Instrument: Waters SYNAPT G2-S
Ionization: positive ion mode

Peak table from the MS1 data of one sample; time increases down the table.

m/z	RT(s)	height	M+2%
124.076	56	2.3e3	-
180.102	56	2.2e3	-
145.050	56	2.2e3	-
211.108	56	1.9e3	-
270.108	56	1.6e3	-
416.156	56	1.6e3	-
242.065	56	1.6e3	-
176.092	56	1.5e3	-
198.124	56	1.4e3	-
327.068	56	8.6e2	-
254.149	56	7.6e2	-
310.100	56	7.3e2	-
230.047	56	6.8e2	-
247.129	56	5.6e2	-
421.084	57	3.5e3	-
221.092	57	2.3e3	-
483.086	57	2.2e3	-
228.085	57	2.2e3	-
370.074	57	2.1e3	-
163.062	57	1.7e3	-
259.074	57	1.7e3	-
162.055	57	1.5e3	-
621.141	57	1.4e3	-
605.167	57	1.1e3	-
324.119	57	7.7e2	-
188.057	57	7.6e2	-
256.118	57	6.9e2	-
176.073	57	5.7e2	-
304.103	58	6.8e3	-
112.051	58	6.4e3	-
370.172	58	3.0e3	-
226.119	58	2.6e3	-
110.061	58	1.5e3	-
154.050	58	1.3e3	-
196.097	58	1.3e3	-
283.128	58	1.0e3	-
207.114	58	9.9e2	-
317.171	58	9.8e2	-
516.214	58	9.5e2	-
209.093	58	9.5e2	-
141.019	58	9.1e2	-
313.151	58	7.7e2	-
381.081	58	6.2e2	-
237.124	58	4.4e2	-
283.140	59	5.8e3	-
198.075	59	4.3e3	-
548.109	59	1.9e3	-
261.054	59	1.7e3	-
307.079	59	1.5e3	-
212.053	59	1.1e3	-
266.068	59	9.7e2	-
347.156	59	8.5e2	-
224.055	59	8.3e2	-
243.043	59	7.3e2	-
185.056	60	4.1e3	-
122.060	60	3.9e3	-
215.139	60	3.8e3	-
202.017	60	3.6e3	-
185.092	60	3.2e3	-
383.069	60	2.3e3	-
167.082	60	2.2e3	-
168.029	60	1.9e3	-
194.081	60	1.8e3	-
149.071	60	1.7e3	-
282.133	60	1.1e3	-
389.166	60	9.5e2	-
238.155	60	6.5e2	-
488.200	60	4.8e2	-
163.123	60	4.2e2	-
330.042	60	4.1e2	-
252.053	60	3.7e2	-
126.092	61	4.7e3	-
305.090	61	4.5e3	-
225.123	61	4.1e3	-
223.145	61	3.9e3	-
289.116	61	3.3e3	-
249.123	61	3.1e3	-
259.166	61	2.8e3	-
311.135	61	2.5e3	-
104.071	61	2.2e3	-
244.154	61	1.7e3	-
359.038	61	1.7e3	-
210.076	61	1.7e3	-
218.114	61	1.6e3	-
179.118	61	1.5e3	-
270.095	61	1.4e3	-
367.172	61	1.1e3	-
196.058	61	1.1e3	-
206.103	61	9.4e2	-
267.648	61	7.5e2	-
164.107	61	5.4e2	-
221.128	61	5.3e2	-
375.024	61	5.1e2	-
121.065	61	4.7e2	-
180.087	61	3.5e2	-
146.060	62	5.3e3	-
361.209	62	5.2e3	-
237.087	62	2.7e3	-
311.125	62	2.4e3	-
154.087	62	2.2e3	-
402.144	62	2.0e3	-
340.063	62	1.7e3	-
180.103	62	1.1e3	-
332.077	62	1.0e3	-
348.052	62	1.0e3	-
298.092	62	8.9e2	-
313.053	62	8.8e2	-
314.067	62	8.2e2	-
155.082	62	4.5e2	-
151.061	63	3.3e3	-
262.018	63	3.2e3	-
287.074	63	2.9e3	-
185.042	63	2.2e3	-
170.093	63	2.1e3	-
286.092	63	1.9e3	-
134.027	63	1.3e3	-
303.048	63	1.2e3	-
184.043	63	1.0e3	-
107.050	63	1.0e3	-
229.032	63	8.0e2	-
111.043	63	7.5e2	-
140.035	63	7.4e2	-
347.094	63	4.2e2	-
324.104	64	5.5e3	-
150.055	64	4.5e3	-
186.076	64	3.5e3	-
174.055	64	3.3e3	-
616.258	64	2.0e3	-
495.098	64	1.9e3	-
267.096	64	1.8e3	-
209.094	64	1.6e3	-
265.155	64	1.2e3	-
169.061	64	1.0e3	-
137.060	64	1.0e3	-
533.054	64	8.9e2	-
143.034	64	8.7e2	-
332.099	64	7.9e2	-
227.053	64	7.3e2	-
319.067	64	6.7e2	-
472.205	64	6.1e2	-
263.888	64	4.9e2	-
201.123	64	4.8e2	-
186.112	64	4.8e2	-
249.873	64	4.7e2	-
332.081	64	4.3e2	-
190.017	65	3.3e3	-
282.097	65	2.9e3	-
146.045	65	2.8e3	-
132.102	65	2.5e3	-
346.054	65	2.5e3	-
144.066	65	2.2e3	-
150.103	65	8.2e2	-
110.035	65	7.1e2	-
202.107	65	7.1e2	-
316.138	65	3.9e2	-
303.112	67	6.9e3	-
158.082	67	4.8e3	-
168.065	67	3.2e3	-
110.060	67	3.1e3	-
108.045	67	3.0e3	-
302.182	67	2.8e3	-
343.161	67	2.8e3	-
122.024	67	1.3e3	-
180.065	67	8.9e2	-
259.129	67	8.8e2	-
371.058	67	8.0e2	-
135.055	67	7.1e2	-
229.066	67	7.1e2	-
341.068	67	6.4e2	-
288.105	67	4.8e2	-
207.076	67	4.8e2	-
132.079	67	4.4e2	-
195.077	68	5.6e3	-
230.114	68	5.3e3	-
114.067	68	1.9e3	-
244.129	68	1.8e3	-
104.071	68	1.8e3	-
125.071	68	1.6e3	-
191.121	68	1.5e3	-
261.098	68	1.1e3	-
234.086	68	9.9e2	-
250.074	68	8.4e2	-
251.103	68	7.8e2	-
304.083	68	6.9e2	-
260.196	68	5.5e2	-
329.132	68	4.6e2	-
305.113	68	3.6e2	-
233.114	69	6.9e3	-
175.127	69	4.8e3	-
210.076	69	2.1e3	-
126.055	69	1.6e3	-
208.101	69	1.6e3	-
143.082	69	1.4e3	-
127.123	69	1.1e3	-
173.111	69	7.2e2	-
389.167	69	6.9e2	-
315.157	69	6.6e2	-
193.097	69	5.7e2	-
263.108	69	5.4e2	-
401.106	69	4.9e2	-
146.081	69	4.5e2	-
192.066	69	3.6e2	-
145.050	70	7.3e3	-
187.108	70	4.7e3	-
366.118	70	1.8e3	-
198.124	70	1.8e3	-
224.129	70	1.6e3	-
167.032	70	1.5e3	-
243.144	70	7.6e2	-
514.082	70	6.6e2	-
229.131	70	3.4e2	-
157.097	71	6.6e3	-
199.108	71	6.3e3	-
215.139	71	6.0e3	-
175.108	71	5.5e3	-
255.074	71	5.3e3	-
200.103	71	4.5e3	-
193.101	71	4.3e3	-
148.040	71	3.8e3	-
115.087	71	3.3e3	-
258.134	71	3.0e3	-
382.150	71	2.9e3	-
230.139	71	2.3e3	-
146.060	71	2.2e3	-
294.154	71	1.9e3	-
453.079	71	1.8e3	-
221.081	71	1.4e3	-
302.067	71	1.4e3	-
212.053	71	1.4e3	-
237.087	71	1.3e3	-
129.102	71	1.3e3	-
171.113	71	1.1e3	-
492.254	71	9.3e2	-
318.040	71	9.0e2	-
204.123	71	8.7e2	-
139.087	71	6.1e2	-
300.142	71	4.0e2	-
249.054	71	3.6e2	-
442.099	71	3.4e2	-
160.097	72	7.2e3	-
198.075	72	5.8e3	-
209.128	72	5.7e3	-
182.080	72	5.0e3	-
347.156	72	2.6e3	-
228.087	72	2.1e3	-
313.151	72	1.9e3	-
242.113	72	1.9e3	-
158.118	72	1.5e3	-
202.118	72	1.1e3	-
230.077	72	1.0e3	-
206.118	72	7.2e2	-
261.108	72	7.0e2	-
284.126	72	6.8e2	-
283.091	72	6.5e2	-
185.129	72	6.5e2	-
330.129	72	6.4e2	-
357.176	72	5.2e2	-
501.229	72	5.1e2	-
119.049	72	4.7e2	-
205.053	73	5.5e3	-
222.080	73	5.3e3	-
170.045	73	3.2e3	-
147.046	73	2.6e3	-
137.060	73	1.8e3	-
483.121	73	1.6e3	-
156.113	73	1.6e3	-
327.101	73	1.1e3	-
154.050	73	1.1e3	-
299.134	73	5.7e2	-
358.108	73	5.1e2	-
295.163	73	4.7e2	-
332.130	73	4.0e2	-
290.124	73	3.9e2	-
230.113	74	5.7e3	-
127.039	74	3.6e3	-
343.161	74	3.5e3	-
237.124	74	3.4e3	-
169.061	74	2.6e3	-
169.050	74	2.6e3	-
184.109	74	2.2e3	-
100.076	74	2.0e3	-
219.080	74	2.0e3	-
348.129	74	1.9e3	-
218.103	74	1.7e3	-
171.077	74	1.7e3	-
235.108	74	1.6e3	-
240.086	74	1.5e3	-
243.080	74	1.0e3	-
240.123	74	9.0e2	-
315.165	74	6.9e2	-
151.039	74	5.6e2	-
129.055	74	4.5e2	-
529.225	74	4.4e2	-
482.150	75	7.5e3	-
215.103	75	7.0e3	-
175.087	75	6.2e3	-
128.071	75	5.5e3	-
283.129	75	4.9e3	-
254.111	75	4.8e3	-
127.087	75	4.7e3	-
301.139	75	4.2e3	-
232.129	75	3.7e3	-
151.087	75	3.1e3	-
122.027	75	2.8e3	-
303.071	75	2.0e3	-
159.065	75	1.5e3	-
214.108	75	1.3e3	-
321.081	75	1.0e3	-
339.119	75	7.0e2	-
278.066	75	3.8e2	-
260.149	76	6.6e3	-
192.033	76	6.6e3	-
184.097	76	6.3e3	-
173.093	76	4.7e3	-
315.064	76	4.0e3	-
212.103	76	3.8e3	-
291.084	76	3.2e3	-
332.091	76	1.8e3	-
149.071	76	1.7e3	-
593.266	76	1.2e3	-
600.262	76	1.1e3	-
477.740	76	1.0e3	-
166.098	76	1.0e3	-
163.061	76	5.2e2	-
422.250	76	4.5e2	-
389.162	76	4.4e2	-
438.197	77	4.3e3	-
456.207	77	2.7e3	-
265.155	77	2.2e3	-
168.066	77	2.2e3	-
186.021	77	1.8e3	-
414.198	77	1.4e3	-
156.078	77	9.4e2	-
181.135	77	6.6e2	-
255.100	77	6.1e2	-
162.022	78	3.8e3	-
356.181	78	1.5e3	-
261.054	78	1.3e3	-
167.119	78	1.3e3	-
384.188	78	1.0e3	-
214.017	78	7.7e2	-
126.023	78	6.5e2	-
196.061	78	3.7e2	-
195.077	79	4.4e3	-
326.073	79	4.1e3	-
307.061	79	3.7e3	-
425.203	79	1.7e3	-
285.056	79	6.7e2	-
341.048	79	6.0e2	-
298.176	79	5.0e2	-
233.114	80	6.5e3	-
198.077	80	6.1e3	-
272.124	80	5.7e3	-
187.108	80	5.0e3	-
265.085	80	4.3e3	-
296.160	80	3.8e3	-
162.055	80	3.0e3	-
160.076	80	3.0e3	-
399.126	80	2.9e3	-
293.114	80	2.7e3	-
244.130	80	2.5e3	-
134.060	80	2.2e3	-
119.050	80	2.0e3	-
241.082	80	1.9e3	-
228.086	80	1.8e3	-
289.087	80	1.4e3	-
179.070	80	1.3e3	-
327.167	80	1.0e3	-
357.177	80	9.8e2	-
258.109	80	9.6e2	-
328.091	80	9.2e2	-
514.734	80	9.2e2	-
169.097	80	7.9e2	-
197.080	80	7.9e2	-
287.120	80	5.1e2	-
174.149	81	6.5e3	-
132.012	81	4.7e3	-
240.036	81	3.9e3	-
269.095	81	3.6e3	-
147.045	81	2.0e3	-
543.241	81	1.5e3	-
141.055	81	1.2e3	-
282.146	83	7.5e3	-
239.101	83	7.3e3	-
210.076	83	7.1e3	-
251.103	83	5.4e3	-
211.108	83	4.0e3	-
175.108	83	3.9e3	-
584.267	83	3.9e3	-
310.176	83	2.9e3	-
130.087	83	2.1e3	-
217.191	83	2.1e3	-
199.022	83	2.0e3	-
167.070	83	2.0e3	-
247.075	83	2.0e3	-
109.029	83	1.8e3	-
286.176	83	1.8e3	-
129.102	83	1.8e3	-
191.081	83	1.5e3	-
171.113	83	1.5e3	-
